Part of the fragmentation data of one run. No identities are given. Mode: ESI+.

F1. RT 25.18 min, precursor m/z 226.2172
    58.0344 30
    100.1358 885
    121.0946 21
    123.1441 188
    136.0991 28
    140.1539 76
    141.1440 508
    144.0869 30
    150.1655 232
    166.1459 999
    167.1544 799
    208.1454 198
    209.2247 233

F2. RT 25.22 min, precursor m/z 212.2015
    72.0865 812
    96.0216 32
    100.1060 999
    108.1200 106
    112.1464 44
    122.1250 58
    123.1445 243
    124.1429 58
    125.0847 25
    127.1424 80
    138.1229 81
    141.1190 668
    142.0796 50
    152.1263 603
    156.1981 29
    169.1611 82
    170.1386 133
    179.2149 21
    194.1351 221
    195.1033 209

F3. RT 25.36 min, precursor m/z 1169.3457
    779.6276 716
    785.5259 503
    1032.4554 608
    1045.0128 733
    1054.7502 269
    1069.3734 741
    1096.1782 194
    1108.9855 340
    1109.9976 468
    1121.9771 155
    1125.9811 711
    1127.1503 129
    1152.8779 999

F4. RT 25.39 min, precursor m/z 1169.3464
    385.2846 216
    485.2843 132
    564.4568 124
    775.7762 85
    869.9995 62
    870.6704 93
    871.3892 99
    882.6400 353
    886.9627 252
    899.8847 277
    980.5605 87
    1038.3939 180
    1040.9219 131
    1067.1621 129
    1068.8910 167
    1092.9850 46
    1109.0035 845
    1110.1719 262
    1114.2401 128
    1126.9230 100
    1134.9739 337
    1140.4270 231
    1151.3743 999
    1152.0045 563
    1153.0502 126

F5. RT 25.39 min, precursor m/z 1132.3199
    267.0387 141
    268.2865 82
    281.0088 279
    282.0822 140
    283.0493 228
    341.0923 161
    342.1287 127
    343.0584 194
    344.0587 91
    355.0701 746
    356.1558 523
    357.0308 698
    358.0807 229
    359.1487 132
    429.0666 741
    430.0965 498
    431.0760 999
    432.0842 502
    433.1138 153
    503.1772 128
    504.1406 241
    505.1119 263
    506.0328 150
    507.2043 111
    1099.0591 93
    1113.5482 108
    1114.6188 217
    1115.2919 374

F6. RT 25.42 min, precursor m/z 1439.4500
    451.3800 183
    807.0166 927
    889.5658 362
    961.8898 330
    984.5725 999
    986.5157 142
    992.1244 268
    1070.9226 371
    1150.1785 688
    1183.8596 959
    1282.6868 321
    1306.7711 614
    1338.3462 366
    1352.6085 254
    1354.7637 660
    1371.4810 83
    1375.0068 356
    1377.0743 553
    1396.8981 419
    1398.9919 326
    1402.1039 298
    1403.5116 147
    1410.1025 320
    1415.6396 138
    1420.9692 578
    1422.2668 657

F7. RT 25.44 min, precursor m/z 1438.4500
    563.2119 168
    665.7686 128
    872.2520 67
    899.1030 76
    910.0758 123
    999.0654 85
    1075.7434 70
    1078.2913 90
    1159.2590 48
    1231.6750 106
    1252.7925 78
    1282.9427 128
    1288.2008 81
    1334.8989 81
    1337.9106 137
    1345.7346 80
    1353.4653 129
    1376.1134 57
    1380.8784 78
    1384.2229 89
    1394.5408 59
    1407.5468 81
    1419.8549 235
    1420.6969 109
    1421.5286 47
    1423.9395 50
    1427.7937 106
    1429.1021 999

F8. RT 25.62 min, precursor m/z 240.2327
    100.1201 999
    124.0108 57
    134.1068 30
    136.0860 75
    140.1571 56
    141.0852 303
    142.1604 65
    154.1997 120
    181.2029 943
    182.1841 125
    194.2163 62
    222.1844 183
    223.2823 170

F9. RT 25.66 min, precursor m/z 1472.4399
    1127.3722 22
    1200.3185 28
    1201.2682 63
    1409.2351 21
    1421.6941 179
    1422.5858 567
    1423.3370 999

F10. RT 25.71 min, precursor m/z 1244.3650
    289.1541 271
    593.2986 117
    606.8330 152
    630.6036 128
    909.1126 139
    937.4577 427
    1014.1212 199
    1161.8427 220
    1207.9370 662
    1209.1172 335
    1225.0668 135
    1227.1157 301
    1227.9048 999

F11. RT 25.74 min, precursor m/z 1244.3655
    575.3888 155
    809.8878 116
    895.7318 110
    1112.0223 329
    1181.3643 179
    1189.0264 182
    1197.2561 136
    1206.0295 80
    1206.6300 42
    1213.9707 78
    1216.6974 137
    1226.0896 968
    1227.0793 999

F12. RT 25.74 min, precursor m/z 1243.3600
    546.3354 35
    681.4435 35
    744.6191 80
    792.5863 31
    867.9996 46
    911.1969 47
    972.8509 79
    979.1079 34
    987.5965 175
    1055.9510 40
    1075.2778 71
    1080.1083 37
    1111.7002 93
    1123.4358 33
    1153.1549 39
    1158.0404 87
    1182.8285 99
    1183.7612 42
    1184.7009 25
    1191.2810 104
    1198.8567 53
    1205.4301 55
    1207.0626 158
    1208.1583 76
    1211.0774 129
    1225.0776 851
    1225.9127 999
    1226.9950 75

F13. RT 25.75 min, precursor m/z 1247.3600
    322.1421 140
    455.3345 139
    679.6961 232
    716.2613 999
    750.4860 108
    1021.4290 181
    1033.4052 81
    1039.8817 121
    1162.6061 147
    1210.8667 381
    1215.8711 71
    1221.3827 227
    1228.9519 128
    1230.0187 252

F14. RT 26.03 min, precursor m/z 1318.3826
    1200.0367 851
    1233.7778 583
    1241.2037 999
    1245.0708 830
    1257.6835 239
    1270.1572 627
    1299.9979 459
    1300.9481 362
    1302.7772 688

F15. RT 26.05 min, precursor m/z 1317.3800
    489.5110 259
    775.7781 400
    938.5303 201
    1226.9812 623
    1228.1642 296
    1282.1750 893
    1299.2732 999

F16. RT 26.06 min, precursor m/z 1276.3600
    264.9759 40
    266.9197 39
    281.0230 349
    284.9747 28
    295.0769 39
    299.0492 62
    324.9929 107
    326.9755 35
    341.0163 260
    355.0203 999
    358.9464 63
    369.2087 74
    415.0300 55
    429.0467 962
    502.4599 42
    503.0961 618
    577.0684 97
    651.0887 20
    1241.3070 33
    1243.2423 61
    1257.7250 50
    1259.1115 241

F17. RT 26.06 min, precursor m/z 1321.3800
    655.2519 276
    861.3561 488
    877.8246 242
    1093.3563 386
    1132.5940 189
    1155.4453 533
    1157.0159 202
    1188.9993 367
    1233.3260 166
    1235.8191 826
    1262.1730 284
    1265.0272 999
    1265.8518 503
    1269.1986 245
    1271.1538 198
    1273.4089 370
    1282.6222 756
    1286.0494 897
    1303.6611 912
    1304.3295 327

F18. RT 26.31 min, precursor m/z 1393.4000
    588.5193 313
    853.0707 295
    1008.2013 208
    1035.6309 144
    1208.9830 497
    1261.7173 204
    1276.0034 364
    1289.7179 210
    1327.9779 425
    1329.1765 192
    1332.7415 498
    1334.3389 714
    1356.8978 310
    1357.9683 697
    1364.4619 559
    1373.2616 869
    1375.0270 502
    1384.8109 999

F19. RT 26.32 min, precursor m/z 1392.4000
    586.9208 44
    942.4403 224
    944.9561 63
    1033.4353 344
    1243.5162 250
    1273.5533 208
    1286.4098 86
    1297.5895 177
    1300.2678 250
    1322.8479 138
    1329.7053 344
    1333.9667 999
    1349.6101 319
    1357.9393 227
    1375.1259 313
    1377.1367 259
    1378.4611 164

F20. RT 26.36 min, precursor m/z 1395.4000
    311.3126 97
    429.0521 78
    810.1860 91
    933.3403 84
    1044.6138 293
    1245.1964 66
    1263.2948 135
    1307.0724 297
    1307.6936 72
    1310.0262 217
    1310.9154 420
    1326.8417 186
    1332.9065 65
    1335.3691 372
    1336.1123 408
    1337.2476 338
    1338.8835 597
    1340.1726 254
    1353.0205 317
    1359.5137 624
    1360.2771 133
    1372.0653 147
    1373.1941 300
    1375.2643 93
    1376.0365 72
    1377.4879 999
    1378.1917 83
    1379.9287 521

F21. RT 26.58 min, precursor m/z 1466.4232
    355.0739 257
    1349.6462 80
    1366.1638 77
    1393.4883 116
    1408.1400 84
    1409.8790 251
    1431.6149 71
    1448.6077 116
    1449.7300 999
    1451.1151 159

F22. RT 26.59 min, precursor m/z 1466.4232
    838.5430 168
    867.7596 360
    873.6251 168
    930.9438 390
    999.7828 496
    1146.1945 209
    1283.1278 495
    1336.6317 220
    1375.1985 145
    1381.2555 564
    1404.7445 411
    1405.9589 899
    1421.0321 463
    1429.6145 203
    1447.1929 422
    1448.2904 999

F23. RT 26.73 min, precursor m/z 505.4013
    252.9722 320
    269.2238 208
    319.1509 71
    329.1912 57
    339.3422 63
    371.0353 61
    377.2197 82
    387.1596 126
    389.1623 68
    391.3451 164
    403.4161 111
    406.9489 119
    417.2254 57
    418.2076 80
    420.1743 191
    423.3094 55
    427.9590 57
    431.2774 74
    443.1200 55
    445.0938 284
    446.0670 83
    447.2160 441
    469.4380 87
    487.3878 872
    488.1953 663
    488.8572 112
    496.1785 191
    497.0780 999

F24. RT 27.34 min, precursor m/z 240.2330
    86.1010 174
    100.0662 999
    123.1350 94
    136.1586 50
    138.1463 26
    141.1053 224
    154.1714 136
    164.2001 154
    169.0956 39
    180.1542 330
    181.1531 734
    182.1232 134
    183.1093 53
    194.2379 28
    196.0636 26
    198.2453 73
    204.1303 25
    222.2105 155
    223.1673 186

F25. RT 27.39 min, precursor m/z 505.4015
    183.0978 75
    250.7829 61
    253.0282 407
    266.8875 70
    283.1396 87
    301.0967 88
    375.2374 124
    379.3032 79
    394.0755 69
    405.3046 97
    411.3804 94
    416.9903 203
    421.0548 80
    431.2356 61
    443.5358 86
    445.2310 329
    446.2299 143
    447.1929 367
    448.2452 112
    449.4738 65
    459.4167 112
    469.4551 85
    477.4244 95
    487.4574 999
    488.3327 838
    496.8313 969
    497.4839 489
    499.8421 65

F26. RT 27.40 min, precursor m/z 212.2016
    72.0494 250
    86.1236 458
    112.0193 10
    122.0584 17
    123.1596 48
    124.1654 17
    127.1647 34
    141.1165 252
    142.1088 13
    152.1066 143
    153.1817 68
    155.1853 39
    166.0835 10
    169.2000 32
    170.2217 44
    180.2075 14
    193.1533 15
    194.2017 47
    195.1456 51
    212.2056 999

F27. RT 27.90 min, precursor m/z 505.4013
    253.0587 190
    268.9583 99
    271.2379 84
    281.0994 86
    309.1356 122
    351.4211 88
    375.1757 81
    384.3327 106
    391.2618 118
    403.3724 83
    407.6698 94
    417.0927 204
    420.2113 248
    429.2995 167
    431.4363 128
    445.1743 433
    446.2089 129
    447.2194 633
    448.2440 154
    461.4377 151
    464.1536 103
    469.3376 132
    470.3949 86
    477.1431 92
    487.3984 959
    488.3494 308
    496.8618 999
    497.4658 474

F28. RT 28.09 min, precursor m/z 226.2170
    136.1542 6
    140.1798 17
    141.1540 95
    143.0959 6
    150.1300 39
    152.1664 5
    166.1647 156
    167.1652 129
    168.2131 61
    208.2101 44
    209.2664 27
    226.2146 999

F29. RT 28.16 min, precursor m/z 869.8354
    95.0857 61
    97.1013 33
    109.1016 39
    123.1173 30
    135.1175 24
    251.2380 40
    253.2537 42
    332.3221 25
    582.5524 999
    583.5559 123
    584.5686 367
    585.5712 52

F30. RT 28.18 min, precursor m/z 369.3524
    135.1743 360
    147.1871 302
    149.1883 235
    161.2017 465
    163.2092 131
    165.2048 76
    175.2190 262
    189.2209 336
    201.2218 92
    203.1975 346
    205.2286 148
    215.2291 243
    217.2274 151
    219.2477 206
    229.2329 217
    233.2583 439
    243.2403 621
    245.2588 108
    247.2665 170
    257.2595 398
    259.2580 376
    271.3162 85
    273.2573 272
    285.2650 106
    287.2685 400
    299.2947 75
    313.3060 128
    369.3561 999

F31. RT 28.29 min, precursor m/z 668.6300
    230.2329 22
    283.3195 48
    311.2213 74
    369.3809 469
    370.3558 999
    371.3286 653
    371.9902 23
    584.0667 30
    610.5192 29
    650.6871 90
    651.7433 133
    659.7607 98
    660.6984 24
    668.6359 507

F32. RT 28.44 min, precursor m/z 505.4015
    149.1769 81
    230.1656 67
    253.1107 100
    289.2768 65
    379.3410 76
    387.2410 149
    388.9609 128
    393.4702 83
    401.0202 74
    405.3750 94
    417.2709 89
    418.3566 112
    420.1707 83
    421.1126 219
    423.0968 95
    445.1405 409
    446.1604 184
    447.3388 371
    448.4200 123
    461.3249 77
    462.2854 77
    464.2469 86
    469.4703 268
    470.3687 91
    487.3411 738
    488.3636 560
    496.8795 999
    497.4937 599

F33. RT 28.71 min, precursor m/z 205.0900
    95.1301 94
    123.0624 92
    134.1680 37
    135.1172 26
    145.0926 103
    147.0869 137
    149.1226 999
    159.1826 34
    163.0387 234
    163.9601 103
    169.1830 35
    176.1614 29
    177.1273 222
    187.1977 267
    188.2172 28

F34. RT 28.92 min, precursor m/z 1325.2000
    427.7526 32
    673.7043 70
    674.8557 52
    976.8950 25
    1009.3729 38
    1043.9152 26
    1070.5952 19
    1088.0824 36
    1095.2991 35
    1193.0392 40
    1205.7905 26
    1209.3037 58
    1220.3910 24
    1239.8036 22
    1243.4506 26
    1262.7352 28
    1265.2207 90
    1269.0638 28
    1276.5577 70
    1279.3530 48
    1279.9775 30
    1288.7148 68
    1290.4078 31
    1294.3456 39
    1295.4222 82
    1306.1652 54
    1307.2803 182
    1325.2019 999

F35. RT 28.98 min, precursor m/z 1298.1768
    131.8564 743
    282.0436 801
    323.9791 999
    381.1097 848
    677.8446 801
    859.4342 861
    868.3037 790
    1268.8566 823

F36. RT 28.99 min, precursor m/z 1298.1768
    673.8152 150
    965.2941 96
    1043.9547 68
    1044.8800 109
    1114.1356 87
    1153.2056 73
    1239.1152 167
    1259.6116 105
    1261.8295 71
    1279.0677 999
    1280.2290 216
    1281.1708 198
    1282.5044 129

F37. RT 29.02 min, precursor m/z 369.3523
    109.1164 126
    135.1256 610
    147.1019 478
    149.1224 339
    161.1348 682
    163.1605 170
    165.1709 130
    175.1537 458
    179.1562 184
    189.1501 480
    201.1435 154
    203.1771 551
    205.2015 228
    215.1559 326
    217.2031 184
    219.1806 354
    229.1650 306
    233.2119 596
    243.2144 999
    245.2322 175
    247.2338 213
    257.2125 539
    259.2381 524
    271.2676 120
    273.2408 426
    285.2603 153
    287.2786 602
    313.3340 219

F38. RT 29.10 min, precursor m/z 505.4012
    253.0423 72
    269.0554 95
    283.2690 59
    313.2047 64
    333.4002 61
    355.3501 53
    373.1405 70
    393.1996 69
    405.3764 76
    411.3540 148
    417.3372 68
    420.1183 92
    421.2074 124
    428.2628 57
    431.1393 174
    437.2942 53
    443.3624 80
    445.2447 356
    447.0114 805
    447.9930 142
    459.4178 95
    461.1138 62
    464.3082 63
    470.4276 168
    473.3803 55
    487.3463 743
    488.5051 390
    497.1652 999

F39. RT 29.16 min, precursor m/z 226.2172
    96.0843 6
    99.0997 7
    100.1282 218
    127.1611 12
    128.1604 6
    140.1610 17
    141.1255 127
    150.1216 49
    165.1452 11
    166.0942 243
    167.1509 201
    168.1654 65
    169.1811 23
    180.1663 6
    184.1749 35
    185.1418 7
    208.2256 56
    209.2612 35
    226.2211 999

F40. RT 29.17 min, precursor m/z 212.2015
    58.0686 35
    72.0578 258
    100.0994 307
    113.1414 14
    122.0633 15
    123.0838 65
    126.1692 49
    127.1442 20
    128.1340 18
    136.1653 18
    140.1765 26
    151.1284 11
    152.1240 166
    154.1743 66
    155.1892 45
    166.1077 19
    171.1453 12
    194.1212 85
    212.2054 999

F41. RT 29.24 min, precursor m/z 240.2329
    100.1222 794
    123.1496 108
    134.1477 28
    136.1549 55
    141.1433 270
    142.1850 28
    154.1451 123
    155.1877 45
    164.1413 285
    168.2174 48
    169.1974 51
    180.2303 567
    181.1749 999
    182.1390 126
    183.2337 85
    196.2525 24
    198.1722 55
    207.2586 44
    223.2058 173

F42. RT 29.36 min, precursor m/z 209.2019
    100.1236 405
    124.1166 453
    125.0419 135
    138.1505 92
    139.1579 522
    149.0154 653
    152.1645 999
    153.1664 208
    166.1897 307
    167.1618 324
    190.9630 894
    192.1147 562
    206.2362 135

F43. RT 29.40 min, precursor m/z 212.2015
    58.0872 72
    85.0974 97
    123.1494 320
    124.1525 79
    128.0848 33
    138.1657 46
    141.1365 999
    142.1073 26
    152.1559 898
    169.1696 125
    180.2165 51
    194.1544 366

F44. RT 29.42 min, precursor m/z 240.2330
    100.1265 936
    141.1282 292
    142.1651 56
    150.1769 35
    169.2101 82
    179.0903 58
    180.1246 608
    181.1985 999
    182.2120 192
    183.2049 60
    194.2030 55
    198.2128 92
    222.2209 175
    223.2781 223

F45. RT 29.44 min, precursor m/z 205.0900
    119.0155 54
    120.0469 26
    121.1220 43
    135.1325 56
    145.0684 41
    147.0160 199
    149.0314 999
    159.1709 34
    161.1642 32
    162.1192 21
    163.0642 181
    164.1084 104
    165.1723 22
    177.0653 71
    181.9752 21
    187.1688 228
    188.1031 56

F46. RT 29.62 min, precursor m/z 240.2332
    100.1196 999
    124.1446 46
    136.1630 57
    154.1448 100
    164.1766 287
    169.1887 53
    179.0695 52
    180.0894 514
    181.1661 941
    182.2214 160
    183.1118 63
    194.2114 60
    198.1969 103
    208.0854 29
    222.2559 111
    223.2111 190

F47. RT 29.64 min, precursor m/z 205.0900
    66.9557 31
    109.1354 73
    133.0995 22
    139.1526 25
    144.1025 46
    145.0506 93
    147.1230 55
    149.0547 999
    159.1551 36
    161.1246 38
    163.1474 167
    164.0249 199
    176.0706 21
    177.2136 66
    187.1852 197
    202.1312 25

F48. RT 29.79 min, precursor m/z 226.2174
    86.1062 671
    100.1008 712
    123.0835 103
    127.1192 39
    129.1630 20
    140.1566 70
    141.1169 433
    150.1990 188
    165.1382 50
    166.0887 999
    167.1468 621
    180.1943 38
    184.1007 83
    185.0179 33
    190.1960 25
    208.1087 130
    209.1786 118

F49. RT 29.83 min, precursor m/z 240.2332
    100.1184 191
    123.1589 22
    124.0512 6
    136.0475 6
    140.1076 13
    141.1468 54
    155.1706 12
    164.1569 42
    168.1420 13
    169.2118 9
    180.1116 103
    181.1559 194
    182.1918 29
    183.2064 11
    194.1829 10
    197.2058 6
    198.1633 14
    222.2103 37
    223.1533 31
    240.2294 999

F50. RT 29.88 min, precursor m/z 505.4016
    321.2374 37
    339.1258 27
    356.1006 23
    361.0372 30
    363.2045 22
    374.0364 22
    375.2291 28
    387.1741 32
    389.1869 20
    401.1947 30
    417.2609 41
    419.9816 70
    421.1458 62
    423.0999 28
    431.1905 29
    445.2422 187
    446.1935 88
    447.2278 84
    448.0088 38
    463.2654 26
    464.1902 33
    469.2502 29
    470.2665 40
    487.4162 206
    488.3683 73
    496.8589 303
    497.4685 96
    505.3959 999

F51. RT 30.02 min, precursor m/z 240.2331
    86.0948 122
    123.1355 79
    136.1380 51
    139.9810 60
    141.1574 247
    142.1237 62
    154.0953 109
    155.1196 54
    169.2101 84
    179.0927 47
    180.1041 542
    181.1391 999
    182.2336 143
    183.1797 45
    194.1334 67
    198.2143 83
    222.0866 127

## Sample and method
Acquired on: LTQ Velos ETD
Run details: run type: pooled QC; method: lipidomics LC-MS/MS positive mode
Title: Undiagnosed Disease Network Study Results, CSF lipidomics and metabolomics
